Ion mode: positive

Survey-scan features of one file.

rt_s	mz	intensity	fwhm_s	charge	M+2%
57	377.051	4.1e1	3	-	-
57	129.020	3.5e1	4	-	-
57	493.990	3.4e1	4	-	-
57	499.961	3.2e1	5	-	-
57	495.014	9.3e1	5	-	-
57	491.976	6.7e1	4	-	-
57	233.999	4.5e1	4	-	-
58	130.087	7.5e1	3	-	-
58	531.064	3.1e1	3	-	-
60	118.086	1.1e2	8	-	-
60	277.031	7.1e1	15	-	-
61	460.203	3.6e1	4	-	-
61	275.991	3.2e1	5	-	-
65	193.931	4.7e1	9	-	-
66	230.992	3.4e1	6	-	-
67	157.014	4.3e1	7	-	-
69	229.961	3.1e1	4	-	-
71	193.927	3.5e1	3	-	-
72	158.003	3.2e1	7	-	-
73	256.084	3.5e1	3	-	-
74	193.930	3.8e1	4	-	-
75	233.061	3.9e1	4	-	-
76	182.032	5.7e1	3	-	-
77	130.051	4.7e1	11	-	-
78	277.034	1.1e2	13	-	-
78	115.039	4.1e1	4	-	-
78	189.042	3.6e1	9	-	-
81	143.960	4.1e1	12	-	-
81	158.000	3.8e1	7	-	-
82	263.015	3.4e1	5	-	-
82	186.958	3.7e1	15	-	-
84	135.947	3.4e1	11	-	-
84	118.943	3.0e1	17	-	-
85	143.962	4.0e1	4	-	-
85	290.080	3.1e1	6	-	-
86	251.066	4.7e1	4	-	-
86	346.047	3.0e1	8	-	-
86	150.059	7.8e1	7	-	-
86	133.032	6.1e1	6	-	-
86	361.004	5.0e1	9	-	-
87	311.097	5.3e1	7	-	-
87	117.937	3.7e1	10	-	-
87	180.053	3.4e1	9	-	-
88	669.101	3.6e1	5	-	-
88	615.178	9.3e1	5	1	-
88	340.083	9.2e1	8	-	-
88	143.960	4.5e1	9	-	-
88	308.597	3.5e1	5	-	-
89	308.520	6.9e1	5	-	-
89	251.071	5.4e1	8	-	-
89	291.071	4.7e1	6	-	-
89	362.010	4.7e1	8	-	-
89	162.023	1.0e2	9	-	-
89	798.051	3.8e1	6	-	-
90	1052.230	8.9e1	4	1	-
90	783.100	3.5e1	3	-	-
90	577.980	3.1e1	3	-	-
90	130.048	3.1e1	2	-	-
90	665.160	1.0e2	5	-	-
90	428.039	5.5e1	4	-	-
90	524.063	4.7e1	4	-	-
90	799.068	4.1e1	6	-	-
90	1101.176	3.2e1	3	-	-
91	158.005	4.2e1	12	-	-
91	123.057	3.3e1	4	-	-
92	291.956	3.3e1	6	-	-
92	682.998	1.1e2	6	1	30
92	393.997	4.3e1	5	-	-
92	201.957	3.3e1	7	-	-
92	128.052	3.2e1	4	-	-
93	795.148	7.4e1	5	1	-
93	476.011	7.0e1	5	1	-
93	438.057	6.2e1	5	-	-
93	899.073	5.3e1	4	-	-
93	398.049	3.2e1	5	-	-
93	462.012	4.3e1	4	-	-
93	276.004	3.4e1	4	-	-
93	654.045	3.3e1	5	-	-
93	132.048	3.1e1	6	-	-
94	146.065	7.6e1	7	-	-
94	287.974	3.2e1	6	-	-
95	307.078	3.0e1	4	-	-
96	130.050	7.8e1	8	1	-
97	143.963	3.8e1	5	-	-
99	326.968	9.9e1	5	-	-
99	298.018	4.2e1	3	-	-
100	213.966	4.5e1	4	-	-
100	228.009	4.7e1	8	-	-
100	205.953	3.3e1	6	-	-
103	143.959	4.4e1	13	-	-
104	117.939	3.3e1	11	-	-
104	145.933	3.2e1	5	-	-
107	145.931	3.2e1	4	-	-
110	158.004	6.5e1	10	-	-
111	322.105	3.8e1	2	-	-
112	409.085	3.1e1	5	-	-
113	355.073	9.1e1	3	-	-
113	312.133	7.5e1	2	-	-
113	136.077	6.5e1	3	-	-
113	538.131	5.6e1	6	-	-
113	101.023	5.3e1	3	-	-
113	666.073	3.0e1	4	1	-
113	130.011	3.6e1	6	-	-
114	241.153	3.3e1	7	-	-
115	145.933	3.0e1	8	-	-
118	505.988	6.9e1	6	-	-
118	176.039	3.4e1	4	-	-
118	476.037	3.0e1	4	-	-
119	425.023	8.8e1	4	-	-
119	505.998	7.7e1	3	-	-
119	160.081	6.4e1	3	-	-
120	138.093	4.4e1	3	-	-
120	186.959	6.6e1	15	-	-
121	613.187	3.4e1	8	-	-
122	147.049	1.0e2	4	-	-
122	147.050	9.2e1	4	-	-
124	392.113	3.2e1	4	1	-
129	195.071	3.9e1	4	-	-
130	342.142	8.0e1	2	-	-
131	124.039	8.1e1	3	-	-
138	186.957	7.6e1	14	-	-
142	386.130	4.9e1	4	-	-
144	209.046	8.8e1	3	-	-
144	180.066	6.6e1	2	-	-
144	227.078	4.2e1	3	-	-
146	164.072	9.7e1	2	-	-
147	182.972	3.3e1	5	-	-
147	138.056	8.5e1	3	-	-
147	357.997	6.5e1	4	-	-
147	359.001	3.7e1	2	-	-
149	145.932	3.4e1	21	-	-
151	102.014	3.7e1	42	-	-
151	111.985	3.1e1	6	-	-
152	127.041	8.6e1	2	-	-
152	342.007	5.9e1	3	-	-
152	311.074	5.1e1	4	-	-
152	327.047	4.6e1	4	-	-
152	109.026	3.0e1	4	-	-
156	163.984	3.6e1	3	-	-
158	158.081	9.7e1	4	-	-
158	412.025	3.0e1	3	-	-
159	155.034	4.8e1	3	-	-
159	358.088	4.2e1	6	-	-
159	371.003	8.8e1	4	-	-
160	162.057	5.5e1	3	-	-
160	115.969	3.3e1	6	-	-
161	161.064	1.1e2	3	-	-
162	102.013	3.8e1	6	-	-
163	154.989	4.1e1	5	-	-
164	182.981	4.4e1	5	-	-
165	125.024	9.5e1	3	-	-
166	102.016	3.8e1	5	-	-
169	534.027	9.1e1	2	-	-
169	174.971	4.3e1	3	-	-
169	283.080	3.7e1	4	-	-
169	220.084	3.1e1	3	-	-
170	453.058	9.3e1	4	-	-
171	368.022	3.5e1	4	-	-
174	111.983	3.5e1	6	-	-
175	192.143	8.3e1	3	-	-
176	102.015	4.4e1	32	-	-
176	154.985	3.6e1	7	-	-
178	154.992	3.9e1	12	-	-
182	130.066	6.1e1	2	-	-
183	298.095	8.0e1	4	-	-
184	479.979	8.5e1	3	-	-
184	378.013	3.0e1	3	-	-
184	163.049	3.0e1	3	-	-
185	616.086	9.8e1	3	-	-
185	196.050	5.7e1	5	-	-
185	767.985	5.7e1	2	-	-
185	460.012	4.7e1	3	-	-
185	538.131	4.6e1	2	-	-
185	346.921	3.1e1	3	-	-
185	114.038	7.1e1	3	-	-
185	358.099	4.3e1	3	-	-
186	196.045	4.3e1	4	-	-
186	154.982	3.7e1	3	-	-
188	379.066	3.8e1	3	-	-
189	334.037	1.0e2	3	-	-
189	117.091	3.5e1	2	-	-
189	102.012	3.7e1	4	-	-
190	186.958	8.7e1	15	-	-
190	111.983	4.1e1	9	-	-
191	159.969	3.2e1	13	-	-
191	182.975	4.2e1	5	-	-
193	191.037	8.1e1	4	-	-
193	193.051	7.7e1	2	-	-
194	111.982	3.6e1	6	-	-
196	128.952	9.3e1	99	-	-
197	130.009	5.3e1	78	-	-
197	307.167	3.7e1	3	-	-
198	158.004	9.7e1	15	-	-
200	1040.144	4.1e1	3	-	-
200	518.082	4.1e1	3	-	-
201	184.117	1.0e2	3	-	-
201	209.060	8.6e1	3	-	-
201	753.087	6.5e1	3	-	-
201	996.106	5.3e1	2	-	-
201	546.030	4.3e1	4	-	-
